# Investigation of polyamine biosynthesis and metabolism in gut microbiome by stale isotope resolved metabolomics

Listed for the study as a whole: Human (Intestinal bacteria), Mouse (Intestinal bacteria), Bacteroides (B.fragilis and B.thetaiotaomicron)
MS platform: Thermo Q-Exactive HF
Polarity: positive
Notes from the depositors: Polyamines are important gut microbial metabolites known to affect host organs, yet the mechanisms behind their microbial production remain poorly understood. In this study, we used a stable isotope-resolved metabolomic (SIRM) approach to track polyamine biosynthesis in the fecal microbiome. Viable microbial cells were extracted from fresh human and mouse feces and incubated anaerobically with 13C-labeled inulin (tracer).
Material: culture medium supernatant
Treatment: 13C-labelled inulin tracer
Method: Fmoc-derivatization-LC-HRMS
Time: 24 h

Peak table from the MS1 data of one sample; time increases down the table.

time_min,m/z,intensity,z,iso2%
4.90,119.0856,8.7e5,1,-
4.90,430.1373,6.1e5,-,-
4.90,108.0527,1.0e6,-,-
4.90,129.1274,8.9e5,-,-
4.91,114.0915,2.7e6,-,-
4.91,619.2714,6.6e5,1,-
4.91,185.1144,4.8e5,-,-
4.93,136.0214,1.8e6,-,-
4.93,91.0395,1.7e6,-,-
4.93,130.1546,6.5e5,-,-
4.95,81.0704,2.3e6,-,-
4.97,346.1649,1.2e6,-,-
4.97,305.1692,7.8e5,-,-
4.98,259.1638,2.7e6,-,-
4.98,260.1671,2.6e6,-,-
4.98,213.1584,1.3e6,-,-
4.98,80.0500,1.2e6,-,-
4.98,248.1389,8.1e5,1,-
4.98,258.1605,6.9e5,-,-
4.98,348.1449,6.3e5,1,-
4.98,306.1725,2.3e6,1,-
4.98,368.2375,1.8e6,-,-
4.98,323.1797,1.1e6,-,-
4.98,278.1777,1.0e6,-,-
4.98,130.1540,7.4e5,-,-
4.98,184.1602,6.0e5,-,-
4.98,242.1566,5.4e5,-,-
4.99,114.0915,2.8e6,-,-
4.99,262.2373,1.8e6,-,-
4.99,339.2029,9.0e5,-,-
4.99,231.1689,6.2e5,-,-
5.00,149.0447,1.4e6,-,-
5.00,167.0552,7.4e5,-,-
5.00,174.1309,5.5e5,1,7
5.01,91.0395,1.6e6,-,-
5.02,218.2111,1.7e6,-,-
5.02,130.1226,5.6e5,-,-
5.03,102.1280,1.4e6,-,-
5.03,322.1674,6.9e5,-,-
5.04,251.1140,1.6e6,-,-
5.05,234.2060,5.7e5,-,-
5.06,243.0872,2.5e6,1,-
5.06,130.1541,7.3e5,-,-
5.06,252.1173,6.9e5,-,-
5.06,249.1074,5.8e5,-,-
5.06,479.1639,5.1e5,-,-
5.06,253.1208,4.9e5,-,-
5.06,81.0704,2.4e6,-,-
5.06,79.0548,1.8e6,-,-
5.06,101.0964,1.7e6,-,-
5.06,179.1176,8.4e5,-,-
5.06,83.0860,7.3e5,1,-
5.06,250.1107,7.0e5,-,-
5.07,300.2478,6.8e5,-,-
5.07,149.0447,7.4e5,-,-
5.07,457.2027,7.0e5,-,-
5.08,114.0915,2.8e6,-,-
5.09,248.2035,1.8e6,-,-
5.09,329.2823,7.7e5,-,-
5.09,107.0705,7.1e5,-,-
5.09,171.1567,5.2e5,-,-
5.09,255.0819,5.2e5,-,-
5.10,163.1326,2.8e6,1,-
5.10,301.2511,2.2e6,-,-
5.10,252.0718,8.3e5,1,-
5.10,130.1541,7.5e5,-,-
5.10,146.0631,7.1e5,1,-
5.10,266.2140,6.2e5,-,-
5.10,247.2001,5.6e5,-,-
5.10,148.0699,8.2e5,-,-
5.10,434.1144,6.8e5,-,-
5.11,282.0968,1.6e6,-,-
5.11,453.1570,1.1e6,-,-
5.11,327.1544,8.9e5,1,-
5.11,130.1226,5.8e5,-,-
5.11,436.1306,1.3e6,-,-
5.11,256.0852,1.2e6,-,-
5.11,254.0785,1.0e6,-,-
5.11,150.0766,8.5e5,1,-
5.13,102.1280,1.3e6,-,-
5.13,149.0447,6.2e5,-,-
5.14,247.1437,8.2e5,1,-
5.15,135.1166,1.1e6,-,-
5.15,130.1226,5.0e5,-,-
5.16,215.1573,1.9e6,-,-
5.16,118.0652,1.3e6,1,-
5.17,270.1484,7.9e5,1,-
5.17,130.0080,7.9e5,-,-
5.17,238.0925,6.6e5,-,-
5.17,342.1806,6.4e5,-,-
5.18,136.0214,1.8e6,-,-
5.18,452.2308,6.0e5,-,-
5.18,339.1939,1.2e6,-,-
5.18,160.0788,9.0e5,1,-
5.19,136.0214,1.8e6,-,-
5.19,227.1749,6.3e5,1,-
5.19,149.0447,5.5e5,-,-
5.19,219.0566,5.3e5,1,-
5.20,97.0651,6.2e5,-,-
5.23,136.0214,1.7e6,-,-
5.23,276.1621,2.5e6,-,-
5.23,298.1764,6.0e5,-,-
5.24,275.1586,7.8e5,-,-
5.24,279.1898,5.3e5,-,-
5.25,280.1933,1.6e6,-,-
5.25,130.1540,8.7e5,-,-
5.26,401.1756,8.7e5,-,-
5.26,139.1116,1.8e6,-,-
5.27,80.0500,1.2e6,1,-
5.27,201.1019,5.9e5,1,-
5.28,136.0214,1.7e6,-,-
5.28,205.1154,6.3e5,-,-
5.29,277.1738,5.5e5,-,-
5.30,88.1125,8.7e5,-,-
5.30,264.1330,6.0e5,-,-
5.30,81.0704,2.2e6,-,-
5.31,130.1544,8.1e5,-,-
5.34,88.1125,7.6e5,-,-
5.35,137.0595,9.7e5,-,-
5.35,129.1274,8.5e5,1,-
5.35,266.0599,5.7e5,-,-
5.35,130.1226,5.0e5,-,-
5.36,203.1176,1.4e6,-,-
5.36,85.0653,1.0e6,-,-
5.36,150.0265,1.0e6,-,-
5.37,205.1243,2.6e6,1,-
5.37,204.1209,5.5e5,-,-
5.37,131.0683,2.1e6,-,-
5.37,130.1541,8.2e5,-,-
5.38,137.0595,1.2e6,-,-
5.39,81.0704,2.4e6,-,-
5.39,149.0447,6.5e5,-,-
5.39,104.0497,3.2e6,-,-
5.39,433.1219,5.4e5,1,-
5.39,145.0839,4.9e5,-,-
5.40,250.0157,5.2e5,-,-
5.41,356.1066,1.4e6,1,-
5.41,260.0624,8.9e5,-,-
5.41,256.0490,6.0e5,-,-
5.41,367.0495,5.8e5,-,-
5.42,146.0599,1.1e6,1,-
5.42,276.1621,2.1e6,-,-
5.42,160.0755,1.0e6,1,-
5.42,258.0557,7.9e5,-,-
5.42,92.0580,7.3e5,-,-
5.43,198.1486,7.1e5,1,-
5.43,275.1586,5.8e5,-,-
5.43,143.1065,5.5e5,-,-
5.44,101.0964,1.6e6,-,-
5.45,248.0493,1.4e6,-,-
5.45,238.0650,6.8e5,-,-
5.45,81.0704,2.3e6,-,-
5.46,136.0214,1.8e6,-,-
5.48,300.1701,1.4e6,-,-
5.49,102.1280,1.5e6,-,-
5.49,130.1541,8.3e5,-,-
5.49,227.1749,7.6e5,1,-
5.50,88.1125,9.2e5,-,-
5.51,260.1671,9.5e5,-,-
5.51,149.0447,5.6e5,-,-
5.52,101.0965,1.5e6,-,-
5.52,108.0527,9.7e5,-,-
5.52,481.1520,9.2e5,-,-
5.52,130.1541,8.6e5,-,-
5.52,464.1255,7.6e5,-,-
5.53,431.1969,2.1e6,-,-
5.53,136.0214,1.8e6,-,-
5.53,429.1904,1.4e6,-,-
5.53,81.0704,2.3e6,-,-
5.53,115.1119,1.3e6,-,-
5.53,277.1742,1.1e6,-,-
5.53,430.1936,9.3e5,-,-
5.54,130.1227,5.3e5,-,-
5.55,81.0704,2.1e6,-,-
5.55,102.0916,7.4e5,-,-
5.55,334.1545,4.7e5,1,-
5.56,158.0027,1.9e6,-,-
5.56,449.1799,8.9e5,-,-
5.56,144.1382,6.4e5,1,-
5.57,136.0214,1.9e6,-,-
5.57,81.0704,2.1e6,-,-
5.58,297.2199,2.3e6,-,-
5.58,101.0964,1.6e6,-,-
5.58,203.1467,1.1e6,-,-
5.58,325.2510,9.3e5,-,-
5.59,302.1752,1.1e6,-,-
5.59,296.2165,7.4e5,-,-
5.59,317.2219,1.8e6,1,-
5.59,278.1866,1.3e6,-,-
5.59,325.1905,1.0e6,1,-
5.60,233.1846,2.0e6,-,-
5.60,102.1280,1.5e6,-,-
5.60,244.1722,1.3e6,-,-
5.60,185.1361,9.4e5,-,-
5.60,130.1542,8.8e5,-,-
5.60,215.1741,8.3e5,-,-
5.60,156.1379,7.9e5,-,-
5.60,232.1813,5.4e5,-,-
5.61,114.0915,2.8e6,-,-
5.61,80.0500,1.2e6,-,-
